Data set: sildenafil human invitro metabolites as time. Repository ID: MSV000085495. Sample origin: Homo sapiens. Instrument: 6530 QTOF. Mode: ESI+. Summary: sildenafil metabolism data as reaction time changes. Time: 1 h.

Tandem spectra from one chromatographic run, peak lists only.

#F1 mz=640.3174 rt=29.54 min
pico m/z 100.0467, int. 100; pico m/z 101.0507, int. 12; pico m/z 117.0548, int. 7; pico m/z 136.0617, int. 14; pico m/z 157.0543, int. 8; pico m/z 187.1375, int. 4; pico m/z 195.1092, int. 9; pico m/z 209.0861, int. 7; pico m/z 239.1426, int. 4; pico m/z 279.1339, int. 4; pico m/z 409.1974, int. 4; pico m/z 425.0129, int. 7; pico m/z 507.1761, int. 4; pico m/z 527.2064, int. 5

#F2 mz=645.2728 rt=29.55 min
pico m/z 125.0602, int. 8; pico m/z 200.1420, int. 9; pico m/z 261.1111, int. 4; pico m/z 271.1142, int. 7; pico m/z 325.1237, int. 34; pico m/z 327.1179, int. 6; pico m/z 343.1370, int. 20; pico m/z 346.1219, int. 4; pico m/z 415.1499, int. 9; pico m/z 455.5576, int. 4; pico m/z 501.2346, int. 8; pico m/z 573.2499, int. 80; pico m/z 574.2567, int. 21; pico m/z 645.2731, int. 100

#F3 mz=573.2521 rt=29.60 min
pico m/z 212.0639, int. 3; pico m/z 220.1215, int. 2; pico m/z 253.1032, int. 4; pico m/z 271.1142, int. 4; pico m/z 325.1220, int. 5; pico m/z 343.1355, int. 32; pico m/z 344.1412, int. 4; pico m/z 397.1563, int. 2; pico m/z 485.2137, int. 2; pico m/z 499.1217, int. 2; pico m/z 501.2298, int. 15; pico m/z 502.2234, int. 8; pico m/z 503.2235, int. 3; pico m/z 573.2505, int. 100

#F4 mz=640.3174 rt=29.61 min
pico m/z 100.0494, int. 100; pico m/z 101.0542, int. 19; pico m/z 101.1058, int. 8; pico m/z 127.0420, int. 5; pico m/z 129.1102, int. 8; pico m/z 160.9872, int. 6; pico m/z 171.0601, int. 6; pico m/z 205.0826, int. 5; pico m/z 206.0824, int. 7; pico m/z 312.1566, int. 10; pico m/z 462.1774, int. 5; pico m/z 483.1859, int. 7; pico m/z 565.8867, int. 7; pico m/z 573.2536, int. 8

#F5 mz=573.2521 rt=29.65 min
pico m/z 100.0500, int. 2; pico m/z 200.0597, int. 2; pico m/z 252.0805, int. 3; pico m/z 253.1009, int. 2; pico m/z 271.1172, int. 2; pico m/z 325.1196, int. 3; pico m/z 343.1366, int. 27; pico m/z 344.1376, int. 7; pico m/z 345.1295, int. 2; pico m/z 399.1948, int. 2; pico m/z 485.1875, int. 6; pico m/z 501.2231, int. 7; pico m/z 502.2325, int. 3; pico m/z 573.2490, int. 100

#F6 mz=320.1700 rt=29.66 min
pico m/z 100.0459, int. 100; pico m/z 101.0546, int. 16; pico m/z 119.0725, int. 50; pico m/z 125.0656, int. 16; pico m/z 126.0679, int. 32; pico m/z 140.9530, int. 11; pico m/z 145.9933, int. 10; pico m/z 157.1025, int. 26; pico m/z 158.0616, int. 44; pico m/z 163.0233, int. 40; pico m/z 184.9011, int. 22; pico m/z 220.9110, int. 23; pico m/z 224.7745, int. 23; pico m/z 246.8935, int. 16

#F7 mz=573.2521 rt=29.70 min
pico m/z 171.0789, int. 3; pico m/z 220.1349, int. 2; pico m/z 271.1086, int. 3; pico m/z 325.1277, int. 5; pico m/z 326.1302, int. 2; pico m/z 338.1871, int. 2; pico m/z 343.1340, int. 36; pico m/z 344.1429, int. 10; pico m/z 429.2161, int. 2; pico m/z 485.1961, int. 5; pico m/z 486.2057, int. 2; pico m/z 501.2276, int. 11; pico m/z 502.2258, int. 7; pico m/z 573.2514, int. 100

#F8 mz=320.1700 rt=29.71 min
pico m/z 100.0463, int. 100; pico m/z 100.1101, int. 21; pico m/z 102.8681, int. 17; pico m/z 125.0531, int. 12; pico m/z 125.9841, int. 29; pico m/z 140.8724, int. 17; pico m/z 160.1776, int. 16; pico m/z 188.8987, int. 28; pico m/z 199.0465, int. 21; pico m/z 202.0202, int. 30; pico m/z 202.9084, int. 57; pico m/z 215.0445, int. 16; pico m/z 244.8869, int. 22; pico m/z 276.8425, int. 11

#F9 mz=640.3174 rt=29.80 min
pico m/z 100.0485, int. 100; pico m/z 100.1081, int. 6; pico m/z 100.8803, int. 6; pico m/z 126.0554, int. 5; pico m/z 133.0902, int. 6; pico m/z 135.1178, int. 11; pico m/z 136.0627, int. 24; pico m/z 143.0696, int. 24; pico m/z 207.0635, int. 7; pico m/z 211.1278, int. 10; pico m/z 297.2667, int. 5; pico m/z 352.0078, int. 10; pico m/z 362.9090, int. 5; pico m/z 573.2396, int. 14

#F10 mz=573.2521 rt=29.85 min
pico m/z 271.1115, int. 10; pico m/z 326.1092, int. 2; pico m/z 343.1334, int. 31; pico m/z 344.1350, int. 2; pico m/z 345.1341, int. 2; pico m/z 364.2163, int. 2; pico m/z 383.2420, int. 2; pico m/z 429.2030, int. 2; pico m/z 430.2159, int. 2; pico m/z 485.1940, int. 8; pico m/z 501.2305, int. 19; pico m/z 502.2337, int. 4; pico m/z 515.2505, int. 1; pico m/z 573.2501, int. 100

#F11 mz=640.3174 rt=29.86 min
pico m/z 100.0472, int. 100; pico m/z 101.0489, int. 11; pico m/z 136.0641, int. 5; pico m/z 144.0646, int. 14; pico m/z 210.9510, int. 4; pico m/z 216.1036, int. 6; pico m/z 270.0970, int. 5; pico m/z 271.1169, int. 4; pico m/z 294.8694, int. 14; pico m/z 320.1304, int. 16; pico m/z 366.7882, int. 8; pico m/z 471.7245, int. 4; pico m/z 573.2549, int. 4; pico m/z 625.3125, int. 4

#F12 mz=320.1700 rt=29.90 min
pico m/z 100.0469, int. 100; pico m/z 113.0524, int. 31; pico m/z 115.0093, int. 23; pico m/z 121.0251, int. 23; pico m/z 121.0644, int. 24; pico m/z 122.9082, int. 12; pico m/z 139.0079, int. 43; pico m/z 167.0226, int. 17; pico m/z 186.8987, int. 13; pico m/z 198.9362, int. 12; pico m/z 202.9040, int. 54; pico m/z 205.0302, int. 44; pico m/z 217.1600, int. 18; pico m/z 254.8310, int. 17

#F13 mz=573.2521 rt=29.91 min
pico m/z 157.0768, int. 2; pico m/z 159.0768, int. 2; pico m/z 241.0723, int. 2; pico m/z 245.0914, int. 1; pico m/z 271.1176, int. 5; pico m/z 278.0861, int. 2; pico m/z 291.1097, int. 1; pico m/z 325.1335, int. 3; pico m/z 326.1206, int. 2; pico m/z 343.1365, int. 21; pico m/z 344.1368, int. 6; pico m/z 501.2326, int. 12; pico m/z 502.2191, int. 4; pico m/z 573.2502, int. 100

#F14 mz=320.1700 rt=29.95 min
pico m/z 100.0476, int. 100; pico m/z 100.9867, int. 70; pico m/z 101.0505, int. 22; pico m/z 102.9684, int. 30; pico m/z 125.0624, int. 60; pico m/z 126.9794, int. 25; pico m/z 129.0605, int. 57; pico m/z 131.0903, int. 28; pico m/z 152.8982, int. 41; pico m/z 162.9019, int. 24; pico m/z 186.9121, int. 22; pico m/z 194.9673, int. 41; pico m/z 206.1144, int. 25; pico m/z 246.9033, int. 37

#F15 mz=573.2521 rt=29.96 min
pico m/z 140.0666, int. 3; pico m/z 214.0982, int. 2; pico m/z 254.0964, int. 2; pico m/z 271.1154, int. 6; pico m/z 299.9916, int. 4; pico m/z 343.1384, int. 30; pico m/z 344.1339, int. 6; pico m/z 346.1444, int. 3; pico m/z 413.1725, int. 2; pico m/z 414.1751, int. 4; pico m/z 485.1983, int. 6; pico m/z 501.2321, int. 14; pico m/z 502.2352, int. 11; pico m/z 573.2524, int. 100

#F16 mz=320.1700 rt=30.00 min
pico m/z 100.0462, int. 100; pico m/z 101.0638, int. 10; pico m/z 101.0825, int. 7; pico m/z 118.0807, int. 12; pico m/z 125.0618, int. 52; pico m/z 128.0550, int. 37; pico m/z 149.0128, int. 19; pico m/z 154.9545, int. 7; pico m/z 164.8289, int. 5; pico m/z 181.0999, int. 11; pico m/z 182.9225, int. 5; pico m/z 186.9160, int. 18; pico m/z 190.0747, int. 10; pico m/z 202.9108, int. 24

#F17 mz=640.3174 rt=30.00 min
pico m/z 100.0463, int. 100; pico m/z 117.0520, int. 9; pico m/z 125.0451, int. 11; pico m/z 136.0758, int. 11; pico m/z 143.0706, int. 11; pico m/z 251.1242, int. 9; pico m/z 260.1122, int. 9; pico m/z 323.1571, int. 9; pico m/z 374.8403, int. 7; pico m/z 383.1446, int. 9; pico m/z 437.1993, int. 8; pico m/z 525.1665, int. 11; pico m/z 563.3760, int. 9; pico m/z 573.2647, int. 9

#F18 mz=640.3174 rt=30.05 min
pico m/z 100.0463, int. 100; pico m/z 100.1289, int. 4; pico m/z 101.0471, int. 21; pico m/z 133.0809, int. 4; pico m/z 136.0617, int. 11; pico m/z 143.0761, int. 21; pico m/z 151.0722, int. 10; pico m/z 160.8086, int. 4; pico m/z 161.1126, int. 4; pico m/z 303.1082, int. 13; pico m/z 366.7440, int. 8; pico m/z 473.1900, int. 7; pico m/z 573.2303, int. 6; pico m/z 585.2409, int. 3

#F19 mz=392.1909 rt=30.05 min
pico m/z 100.0477, int. 100; pico m/z 115.0045, int. 11; pico m/z 115.0895, int. 10; pico m/z 125.9028, int. 10; pico m/z 173.0543, int. 10; pico m/z 192.0873, int. 5; pico m/z 216.8985, int. 5; pico m/z 224.8530, int. 5; pico m/z 229.1792, int. 6; pico m/z 236.9259, int. 15; pico m/z 248.9198, int. 15; pico m/z 274.8386, int. 12; pico m/z 290.0827, int. 8; pico m/z 351.1564, int. 4

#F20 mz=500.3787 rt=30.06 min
pico m/z 100.0412, int. 23; pico m/z 142.0575, int. 14; pico m/z 165.0165, int. 19; pico m/z 177.0824, int. 34; pico m/z 181.1049, int. 47; pico m/z 199.0588, int. 30; pico m/z 201.8600, int. 28; pico m/z 232.8583, int. 21; pico m/z 290.8558, int. 23; pico m/z 290.9660, int. 39; pico m/z 316.2680, int. 35; pico m/z 339.0883, int. 23; pico m/z 355.0634, int. 100; pico m/z 425.1784, int. 21

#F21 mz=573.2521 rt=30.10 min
pico m/z 164.0939, int. 1; pico m/z 253.0994, int. 2; pico m/z 271.1120, int. 3; pico m/z 272.1123, int. 2; pico m/z 343.1342, int. 25; pico m/z 343.6705, int. 1; pico m/z 344.1359, int. 5; pico m/z 344.6572, int. 1; pico m/z 457.1988, int. 2; pico m/z 485.2042, int. 3; pico m/z 486.2054, int. 1; pico m/z 501.2310, int. 16; pico m/z 571.1147, int. 1; pico m/z 573.2502, int. 100

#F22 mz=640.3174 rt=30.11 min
pico m/z 100.0479, int. 100; pico m/z 101.0485, int. 24; pico m/z 136.0578, int. 15; pico m/z 264.1432, int. 4; pico m/z 267.0426, int. 10; pico m/z 269.0909, int. 6; pico m/z 329.0667, int. 4; pico m/z 343.1274, int. 11; pico m/z 346.1268, int. 4; pico m/z 375.0518, int. 6; pico m/z 416.2578, int. 5; pico m/z 564.0608, int. 4; pico m/z 573.2642, int. 8; pico m/z 599.2355, int. 5

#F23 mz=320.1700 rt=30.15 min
pico m/z 100.0470, int. 100; pico m/z 100.0875, int. 16; pico m/z 105.0354, int. 16; pico m/z 106.9734, int. 24; pico m/z 128.9407, int. 10; pico m/z 132.8863, int. 16; pico m/z 135.0377, int. 27; pico m/z 159.1098, int. 36; pico m/z 161.8923, int. 15; pico m/z 182.9316, int. 13; pico m/z 202.9073, int. 52; pico m/z 202.9421, int. 17; pico m/z 203.8081, int. 23; pico m/z 220.9210, int. 22

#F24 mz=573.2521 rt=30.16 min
pico m/z 152.0462, int. 2; pico m/z 251.8146, int. 1; pico m/z 253.1057, int. 4; pico m/z 256.9857, int. 1; pico m/z 271.1085, int. 4; pico m/z 273.1182, int. 2; pico m/z 290.1134, int. 1; pico m/z 343.1377, int. 42; pico m/z 344.1443, int. 6; pico m/z 413.1875, int. 2; pico m/z 458.1747, int. 2; pico m/z 501.2266, int. 13; pico m/z 502.2336, int. 8; pico m/z 573.2512, int. 100

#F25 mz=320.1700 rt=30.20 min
pico m/z 100.0501, int. 100; pico m/z 111.0356, int. 19; pico m/z 111.8929, int. 11; pico m/z 115.0780, int. 12; pico m/z 115.8591, int. 14; pico m/z 119.0804, int. 30; pico m/z 121.0869, int. 14; pico m/z 126.9530, int. 11; pico m/z 152.9513, int. 35; pico m/z 172.8609, int. 21; pico m/z 172.8921, int. 12; pico m/z 188.9071, int. 15; pico m/z 214.8569, int. 12; pico m/z 218.1016, int. 11

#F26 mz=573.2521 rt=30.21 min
pico m/z 100.0445, int. 3; pico m/z 103.0365, int. 2; pico m/z 149.0924, int. 2; pico m/z 271.1172, int. 7; pico m/z 325.1313, int. 1; pico m/z 326.1291, int. 2; pico m/z 343.1376, int. 21; pico m/z 344.1381, int. 5; pico m/z 389.0132, int. 1; pico m/z 501.2331, int. 15; pico m/z 501.7458, int. 2; pico m/z 502.2253, int. 4; pico m/z 559.2613, int. 1; pico m/z 573.2513, int. 100

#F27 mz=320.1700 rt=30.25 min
pico m/z 100.0484, int. 100; pico m/z 101.0078, int. 12; pico m/z 101.0472, int. 46; pico m/z 125.0676, int. 38; pico m/z 128.0573, int. 13; pico m/z 129.0745, int. 11; pico m/z 135.1088, int. 13; pico m/z 153.0438, int. 25; pico m/z 155.0870, int. 17; pico m/z 158.9168, int. 41; pico m/z 160.9100, int. 30; pico m/z 202.9031, int. 10; pico m/z 220.8697, int. 16; pico m/z 220.9124, int. 27

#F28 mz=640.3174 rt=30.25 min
pico m/z 100.0476, int. 100; pico m/z 101.0504, int. 6; pico m/z 111.0687, int. 5; pico m/z 136.0623, int. 8; pico m/z 143.0694, int. 38; pico m/z 211.1539, int. 11; pico m/z 211.8277, int. 5; pico m/z 245.1300, int. 11; pico m/z 268.0547, int. 13; pico m/z 268.1505, int. 11; pico m/z 347.0963, int. 7; pico m/z 485.1664, int. 5; pico m/z 506.9212, int. 9; pico m/z 527.1299, int. 9

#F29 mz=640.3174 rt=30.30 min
pico m/z 100.0467, int. 100; pico m/z 100.1149, int. 4; pico m/z 101.0490, int. 44; pico m/z 136.0587, int. 10; pico m/z 144.0677, int. 10; pico m/z 171.0577, int. 7; pico m/z 239.1291, int. 6; pico m/z 253.1522, int. 4; pico m/z 293.1174, int. 6; pico m/z 299.1307, int. 10; pico m/z 308.2726, int. 3; pico m/z 563.3649, int. 4; pico m/z 573.2431, int. 4; pico m/z 575.2778, int. 4

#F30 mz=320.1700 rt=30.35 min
pico m/z 100.0456, int. 100; pico m/z 100.9162, int. 20; pico m/z 109.0630, int. 17; pico m/z 116.9501, int. 9; pico m/z 117.0714, int. 14; pico m/z 125.0533, int. 44; pico m/z 156.8934, int. 9; pico m/z 169.9032, int. 25; pico m/z 172.9345, int. 15; pico m/z 172.9691, int. 5; pico m/z 202.8803, int. 8; pico m/z 218.8596, int. 6; pico m/z 220.9186, int. 9; pico m/z 253.1891, int. 7

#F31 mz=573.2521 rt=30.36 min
pico m/z 141.1272, int. 2; pico m/z 253.1253, int. 3; pico m/z 271.1117, int. 9; pico m/z 272.1098, int. 3; pico m/z 288.1201, int. 2; pico m/z 289.1240, int. 2; pico m/z 343.1370, int. 36; pico m/z 344.1404, int. 6; pico m/z 429.2052, int. 2; pico m/z 485.1963, int. 3; pico m/z 501.2347, int. 10; pico m/z 502.2390, int. 7; pico m/z 503.2320, int. 4; pico m/z 573.2515, int. 100

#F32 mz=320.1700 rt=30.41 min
pico m/z 100.0458, int. 100; pico m/z 101.0613, int. 39; pico m/z 123.0773, int. 22; pico m/z 128.9479, int. 24; pico m/z 141.0070, int. 9; pico m/z 143.9816, int. 44; pico m/z 144.9498, int. 27; pico m/z 148.8491, int. 15; pico m/z 163.0580, int. 16; pico m/z 179.0801, int. 22; pico m/z 182.9036, int. 18; pico m/z 184.8964, int. 12; pico m/z 212.8569, int. 14; pico m/z 239.8352, int. 12

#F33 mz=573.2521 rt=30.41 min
pico m/z 138.0652, int. 3; pico m/z 271.1162, int. 2; pico m/z 272.1221, int. 4; pico m/z 287.8121, int. 3; pico m/z 325.1263, int. 3; pico m/z 343.1370, int. 26; pico m/z 344.1391, int. 4; pico m/z 345.1443, int. 3; pico m/z 369.1498, int. 4; pico m/z 485.2164, int. 2; pico m/z 501.2274, int. 13; pico m/z 502.2307, int. 3; pico m/z 505.3400, int. 3; pico m/z 573.2547, int. 100

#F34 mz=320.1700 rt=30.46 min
pico m/z 100.0439, int. 100; pico m/z 101.0474, int. 9; pico m/z 110.0676, int. 17; pico m/z 120.0841, int. 10; pico m/z 133.0668, int. 6; pico m/z 154.0881, int. 9; pico m/z 156.9587, int. 10; pico m/z 158.9444, int. 19; pico m/z 160.9100, int. 17; pico m/z 172.9339, int. 26; pico m/z 202.9037, int. 66; pico m/z 204.8889, int. 12; pico m/z 220.9140, int. 30; pico m/z 308.7150, int. 11

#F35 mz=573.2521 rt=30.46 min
pico m/z 114.9462, int. 2; pico m/z 139.0669, int. 2; pico m/z 147.1136, int. 2; pico m/z 271.1093, int. 4; pico m/z 289.1238, int. 2; pico m/z 343.1381, int. 24; pico m/z 344.1362, int. 3; pico m/z 345.1387, int. 2; pico m/z 441.7990, int. 3; pico m/z 457.2064, int. 3; pico m/z 481.0152, int. 2; pico m/z 501.2255, int. 18; pico m/z 502.2307, int. 5; pico m/z 573.2538, int. 100

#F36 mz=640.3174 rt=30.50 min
pico m/z 100.0487, int. 100; pico m/z 117.0519, int. 21; pico m/z 136.0551, int. 12; pico m/z 236.1032, int. 20; pico m/z 256.1234, int. 7; pico m/z 291.1221, int. 13; pico m/z 303.1289, int. 9; pico m/z 344.8120, int. 12; pico m/z 383.1183, int. 9; pico m/z 432.0538, int. 8; pico m/z 479.0501, int. 14; pico m/z 532.1324, int. 11; pico m/z 573.2592, int. 11; pico m/z 585.2350, int. 6

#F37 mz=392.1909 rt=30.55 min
pico m/z 100.0464, int. 100; pico m/z 137.0673, int. 11; pico m/z 157.8929, int. 77; pico m/z 160.9842, int. 21; pico m/z 169.1176, int. 22; pico m/z 195.1044, int. 22; pico m/z 200.8883, int. 19; pico m/z 202.8929, int. 27; pico m/z 204.0565, int. 55; pico m/z 260.8929, int. 18; pico m/z 260.9434, int. 14; pico m/z 274.8332, int. 34; pico m/z 292.8121, int. 38; pico m/z 297.8506, int. 32

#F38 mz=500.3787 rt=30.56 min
pico m/z 117.0890, int. 46; pico m/z 126.0734, int. 45; pico m/z 126.9395, int. 27; pico m/z 139.0699, int. 47; pico m/z 185.1334, int. 45; pico m/z 222.8619, int. 22; pico m/z 226.1595, int. 71; pico m/z 228.9173, int. 17; pico m/z 253.0762, int. 58; pico m/z 253.1318, int. 16; pico m/z 270.9373, int. 38; pico m/z 287.1847, int. 64; pico m/z 325.7292, int. 28; pico m/z 369.1970, int. 100

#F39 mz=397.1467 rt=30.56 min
pico m/z 111.0786, int. 18; pico m/z 120.0448, int. 44; pico m/z 131.0846, int. 30; pico m/z 136.0611, int. 100; pico m/z 143.0895, int. 31; pico m/z 152.8963, int. 22; pico m/z 202.0619, int. 23; pico m/z 208.8581, int. 23; pico m/z 208.9176, int. 20; pico m/z 220.9174, int. 17; pico m/z 222.9027, int. 29; pico m/z 232.8676, int. 20; pico m/z 325.1296, int. 57; pico m/z 390.1050, int. 16

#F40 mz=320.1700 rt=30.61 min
pico m/z 100.0468, int. 100; pico m/z 100.1341, int. 4; pico m/z 101.0506, int. 6; pico m/z 119.0883, int. 9; pico m/z 119.1205, int. 5; pico m/z 122.9538, int. 7; pico m/z 125.0613, int. 18; pico m/z 136.1144, int. 11; pico m/z 136.1495, int. 7; pico m/z 143.0956, int. 6; pico m/z 157.0735, int. 13; pico m/z 178.1254, int. 10; pico m/z 183.8997, int. 15; pico m/z 185.1357, int. 10

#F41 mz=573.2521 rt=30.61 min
pico m/z 179.0683, int. 2; pico m/z 182.0491, int. 2; pico m/z 189.0337, int. 3; pico m/z 271.1091, int. 2; pico m/z 289.1336, int. 3; pico m/z 343.1358, int. 38; pico m/z 344.1380, int. 14; pico m/z 345.1302, int. 2; pico m/z 413.1910, int. 3; pico m/z 429.2043, int. 4; pico m/z 485.1989, int. 3; pico m/z 501.2289, int. 18; pico m/z 502.2411, int. 7; pico m/z 573.2518, int. 100

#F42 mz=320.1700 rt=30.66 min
pico m/z 100.0472, int. 100; pico m/z 101.0472, int. 45; pico m/z 102.9430, int. 14; pico m/z 122.1223, int. 7; pico m/z 125.0595, int. 81; pico m/z 126.0624, int. 17; pico m/z 129.0402, int. 11; pico m/z 160.8903, int. 19; pico m/z 160.9776, int. 3; pico m/z 172.0624, int. 18; pico m/z 176.9678, int. 3; pico m/z 190.8428, int. 8; pico m/z 202.9030, int. 34; pico m/z 220.9143, int. 38

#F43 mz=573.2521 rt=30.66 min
pico m/z 115.0352, int. 3; pico m/z 253.1074, int. 5; pico m/z 271.1143, int. 3; pico m/z 294.8007, int. 2; pico m/z 325.1295, int. 3; pico m/z 343.1345, int. 39; pico m/z 344.1237, int. 7; pico m/z 422.1997, int. 3; pico m/z 429.2035, int. 2; pico m/z 431.1941, int. 2; pico m/z 485.1982, int. 4; pico m/z 501.2203, int. 11; pico m/z 502.2263, int. 11; pico m/z 573.2520, int. 100

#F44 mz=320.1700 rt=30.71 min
pico m/z 100.0473, int. 100; pico m/z 101.0437, int. 9; pico m/z 103.0379, int. 9; pico m/z 126.9428, int. 8; pico m/z 134.9624, int. 16; pico m/z 143.9245, int. 10; pico m/z 160.9043, int. 9; pico m/z 164.1263, int. 8; pico m/z 164.7986, int. 9; pico m/z 185.1027, int. 14; pico m/z 190.8567, int. 19; pico m/z 214.8544, int. 26; pico m/z 229.8540, int. 10; pico m/z 306.1355, int. 13

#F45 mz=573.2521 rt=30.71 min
pico m/z 100.0493, int. 3; pico m/z 181.9603, int. 2; pico m/z 238.9996, int. 3; pico m/z 271.1195, int. 2; pico m/z 272.1035, int. 2; pico m/z 343.1350, int. 29; pico m/z 344.1355, int. 4; pico m/z 384.1910, int. 2; pico m/z 414.1840, int. 3; pico m/z 457.2131, int. 3; pico m/z 485.2073, int. 2; pico m/z 501.2280, int. 20; pico m/z 543.1979, int. 2; pico m/z 573.2511, int. 100

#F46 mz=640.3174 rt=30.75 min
pico m/z 100.0478, int. 100; pico m/z 121.0954, int. 8; pico m/z 136.0583, int. 7; pico m/z 157.1322, int. 32; pico m/z 218.1010, int. 12; pico m/z 243.1200, int. 8; pico m/z 253.1050, int. 8; pico m/z 259.1221, int. 11; pico m/z 266.0630, int. 12; pico m/z 288.1563, int. 7; pico m/z 351.1704, int. 7; pico m/z 468.2731, int. 8; pico m/z 557.9360, int. 8; pico m/z 573.2590, int. 16

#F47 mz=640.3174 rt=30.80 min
pico m/z 100.0470, int. 100; pico m/z 100.1057, int. 5; pico m/z 117.0491, int. 6; pico m/z 127.0381, int. 11; pico m/z 136.0593, int. 21; pico m/z 197.1616, int. 5; pico m/z 211.1321, int. 13; pico m/z 217.8727, int. 4; pico m/z 449.1875, int. 7; pico m/z 465.2354, int. 9; pico m/z 477.1646, int. 5; pico m/z 516.2123, int. 7; pico m/z 563.3726, int. 5; pico m/z 574.8774, int. 5

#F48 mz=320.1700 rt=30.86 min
pico m/z 100.0478, int. 100; pico m/z 101.0539, int. 17; pico m/z 105.0735, int. 14; pico m/z 123.0599, int. 12; pico m/z 124.0439, int. 7; pico m/z 167.9095, int. 12; pico m/z 169.9095, int. 10; pico m/z 172.1201, int. 6; pico m/z 184.8834, int. 6; pico m/z 203.8981, int. 12; pico m/z 216.8536, int. 15; pico m/z 220.9149, int. 6; pico m/z 222.8856, int. 13; pico m/z 239.9922, int. 8

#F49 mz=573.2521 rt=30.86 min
pico m/z 218.1027, int. 2; pico m/z 271.1169, int. 5; pico m/z 289.1213, int. 1; pico m/z 329.0937, int. 1; pico m/z 333.1441, int. 2; pico m/z 343.1349, int. 34; pico m/z 344.1467, int. 6; pico m/z 367.8001, int. 2; pico m/z 457.2001, int. 2; pico m/z 488.8642, int. 2; pico m/z 501.2284, int. 21; pico m/z 502.2272, int. 9; pico m/z 503.2322, int. 3; pico m/z 573.2516, int. 100

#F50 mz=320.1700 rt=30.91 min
pico m/z 100.0474, int. 100; pico m/z 101.0493, int. 25; pico m/z 110.1008, int. 25; pico m/z 125.0564, int. 26; pico m/z 148.8632, int. 21; pico m/z 155.0686, int. 42; pico m/z 160.9076, int. 38; pico m/z 161.8895, int. 28; pico m/z 170.0547, int. 24; pico m/z 186.9052, int. 42; pico m/z 188.9058, int. 21; pico m/z 202.0542, int. 31; pico m/z 202.9088, int. 27; pico m/z 268.0862, int. 54

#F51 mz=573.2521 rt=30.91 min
pico m/z 102.0543, int. 2; pico m/z 126.0565, int. 2; pico m/z 271.1136, int. 2; pico m/z 329.7760, int. 1; pico m/z 341.2542, int. 3; pico m/z 343.1341, int. 28; pico m/z 344.1378, int. 7; pico m/z 367.0879, int. 1; pico m/z 464.8919, int. 2; pico m/z 486.1780, int. 1; pico m/z 501.2256, int. 14; pico m/z 502.2390, int. 4; pico m/z 502.8424, int. 2; pico m/z 573.2518, int. 100

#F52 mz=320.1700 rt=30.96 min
pico m/z 100.0458, int. 100; pico m/z 100.0901, int. 6; pico m/z 100.1315, int. 6; pico m/z 118.9198, int. 29; pico m/z 118.9487, int. 8; pico m/z 128.9413, int. 13; pico m/z 129.0434, int. 20; pico m/z 157.0666, int. 14; pico m/z 171.0606, int. 15; pico m/z 180.9647, int. 10; pico m/z 193.8395, int. 7; pico m/z 202.9032, int. 43; pico m/z 220.9141, int. 15; pico m/z 221.2363, int. 5

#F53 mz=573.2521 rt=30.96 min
pico m/z 114.0955, int. 3; pico m/z 253.1028, int. 1; pico m/z 271.1100, int. 3; pico m/z 274.2162, int. 2; pico m/z 343.1356, int. 39; pico m/z 344.1447, int. 4; pico m/z 345.1382, int. 2; pico m/z 345.9989, int. 1; pico m/z 369.1820, int. 2; pico m/z 414.1693, int. 2; pico m/z 429.2156, int. 2; pico m/z 501.2300, int. 20; pico m/z 502.2294, int. 6; pico m/z 573.2522, int. 100

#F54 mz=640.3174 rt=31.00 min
pico m/z 100.0458, int. 100; pico m/z 133.1017, int. 14; pico m/z 136.0593, int. 23; pico m/z 212.1336, int. 5; pico m/z 215.1084, int. 7; pico m/z 227.1039, int. 5; pico m/z 283.0518, int. 5; pico m/z 343.1512, int. 4; pico m/z 369.1413, int. 6; pico m/z 375.7402, int. 5; pico m/z 377.1408, int. 6; pico m/z 513.2086, int. 9; pico m/z 573.2501, int. 18; pico m/z 602.0929, int. 8

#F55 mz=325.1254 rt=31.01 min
pico m/z 108.9651, int. 14; pico m/z 111.9830, int. 9; pico m/z 123.1004, int. 39; pico m/z 166.9540, int. 6; pico m/z 192.8522, int. 10; pico m/z 192.8936, int. 13; pico m/z 194.8284, int. 16; pico m/z 202.0632, int. 10; pico m/z 202.1236, int. 8; pico m/z 202.9115, int. 100; pico m/z 203.0126, int. 8; pico m/z 205.8813, int. 25; pico m/z 220.8210, int. 8; pico m/z 249.8260, int. 19

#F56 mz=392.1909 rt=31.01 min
pico m/z 100.0465, int. 100; pico m/z 146.9324, int. 34; pico m/z 152.0757, int. 42; pico m/z 167.0799, int. 19; pico m/z 179.0308, int. 25; pico m/z 184.9180, int. 41; pico m/z 189.9620, int. 65; pico m/z 216.8875, int. 28; pico m/z 219.0754, int. 23; pico m/z 224.1593, int. 29; pico m/z 240.8574, int. 26; pico m/z 269.7864, int. 19; pico m/z 292.8527, int. 18; pico m/z 347.1397, int. 25

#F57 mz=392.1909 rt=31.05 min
pico m/z 100.0452, int. 100; pico m/z 111.0786, int. 20; pico m/z 123.0552, int. 41; pico m/z 127.0401, int. 27; pico m/z 145.0141, int. 23; pico m/z 150.1293, int. 21; pico m/z 160.9007, int. 26; pico m/z 184.0007, int. 17; pico m/z 201.1137, int. 34; pico m/z 216.9010, int. 26; pico m/z 261.9523, int. 61; pico m/z 274.9856, int. 24; pico m/z 285.7881, int. 21; pico m/z 338.2088, int. 57

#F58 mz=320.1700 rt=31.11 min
pico m/z 100.0450, int. 49; pico m/z 100.0723, int. 13; pico m/z 105.0688, int. 19; pico m/z 125.0600, int. 100; pico m/z 136.1184, int. 17; pico m/z 141.0176, int. 34; pico m/z 141.0461, int. 13; pico m/z 163.0511, int. 26; pico m/z 183.0852, int. 12; pico m/z 184.8957, int. 74; pico m/z 187.9525, int. 12; pico m/z 200.9449, int. 20; pico m/z 202.9048, int. 12; pico m/z 220.9152, int. 17

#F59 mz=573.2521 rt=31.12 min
pico m/z 105.0703, int. 2; pico m/z 153.0499, int. 2; pico m/z 197.0749, int. 1; pico m/z 244.0848, int. 4; pico m/z 253.1033, int. 3; pico m/z 261.1101, int. 2; pico m/z 271.1119, int. 9; pico m/z 343.1372, int. 36; pico m/z 344.1288, int. 4; pico m/z 369.1442, int. 1; pico m/z 485.1965, int. 2; pico m/z 501.2318, int. 15; pico m/z 502.2288, int. 3; pico m/z 573.2516, int. 100

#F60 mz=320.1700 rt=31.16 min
pico m/z 100.0472, int. 100; pico m/z 101.0419, int. 6; pico m/z 122.9642, int. 7; pico m/z 125.0572, int. 6; pico m/z 126.0613, int. 12; pico m/z 133.9230, int. 15; pico m/z 139.1015, int. 9; pico m/z 140.9088, int. 9; pico m/z 140.9573, int. 15; pico m/z 145.0153, int. 9; pico m/z 162.9097, int. 12; pico m/z 186.1702, int. 8; pico m/z 196.8575, int. 11; pico m/z 202.9066, int. 25
